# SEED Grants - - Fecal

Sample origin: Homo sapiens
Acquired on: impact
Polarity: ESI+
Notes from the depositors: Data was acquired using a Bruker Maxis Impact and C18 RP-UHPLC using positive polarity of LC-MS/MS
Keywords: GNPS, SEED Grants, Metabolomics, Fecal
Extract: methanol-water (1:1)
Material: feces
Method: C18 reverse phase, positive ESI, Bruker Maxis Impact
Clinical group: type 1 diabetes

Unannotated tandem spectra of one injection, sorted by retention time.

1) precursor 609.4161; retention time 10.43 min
strong (>30%): 609.4157
weak (<5%): 158.9638 226.9516 505.3360 607.9120

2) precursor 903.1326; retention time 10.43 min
strong (>30%): 903.1324
medium (5-30%): 226.9518 901.6233
weak (<5%): 157.1049 158.9635 186.1222 362.9267 430.9151 498.9059 505.3381 563.3810 679.4604 853.5940 873.6113 874.1139 880.6242 881.2878 899.9611 900.9637 901.2979

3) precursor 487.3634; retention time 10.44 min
strong (>30%): 487.3611
medium (5-30%): 90.9755 158.9639 216.9221 226.9520 485.3445
weak (<5%): 80.9491 217.0818 240.9179

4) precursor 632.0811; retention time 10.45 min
strong (>30%): 158.9646 226.9518 609.4141 609.7507 610.0856
medium (5-30%): 90.9766 608.7448 609.0779 609.6863 610.4220 610.7527
weak (<5%): 281.2429 283.2651 294.9398 321.3230 362.9237 609.9428 610.0259 628.6064 629.1095 629.4288 629.6221 630.4301

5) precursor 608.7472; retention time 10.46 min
strong (>30%): 608.7453
medium (5-30%): 129.9885 158.9637 226.9523 265.9660 331.2120 389.2572 438.2946 447.2949 467.3103 505.3374 563.3762 605.4308
weak (<5%): 496.3336

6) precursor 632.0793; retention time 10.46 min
strong (>30%): 158.9632 226.9513 609.4155 609.7513 610.0853
medium (5-30%): 90.9765 362.9268 608.7497 609.0848 610.4218 610.7570 628.6120 629.0992 629.6212
weak (<5%): 227.9571 281.2474 321.3289 430.9202 609.2875 609.6533 609.9805 611.0878 629.4122

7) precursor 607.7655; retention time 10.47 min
strong (>30%): 129.9880 158.9666 197.9766 200.9551 226.9514 265.9596 389.2525 438.2930 447.2940 467.3167 505.3399 563.3792 605.4235

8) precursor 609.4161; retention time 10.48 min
strong (>30%): 609.4163 609.7504
weak (<5%): 608.7440 609.0763 609.9017

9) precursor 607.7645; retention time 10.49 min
strong (>30%): 90.9778 117.0901 129.9890 158.9649 226.9496 265.9626 309.2816 351.2260 380.2426 389.2509 409.2674 438.2877 447.2931 467.3111 505.3336 563.3687 604.5050

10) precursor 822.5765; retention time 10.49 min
strong (>30%): 822.5754
medium (5-30%): 226.9519 802.8927 803.2274 803.5602
weak (<5%): 158.9662 216.9230 243.9413 265.9618 379.9120 525.3517 525.8448 554.3734 612.4113 641.4381 744.8522 745.1882 764.1985 803.8895 804.2205 809.8093 819.5592 820.0461 820.5743 820.8021

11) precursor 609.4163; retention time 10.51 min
strong (>30%): 609.4160
weak (<5%): 447.2932

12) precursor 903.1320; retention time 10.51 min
strong (>30%): 903.1318
weak (<5%): 226.9527 362.9292 430.9136 505.3382 621.4175 679.4572 900.9716 901.6268
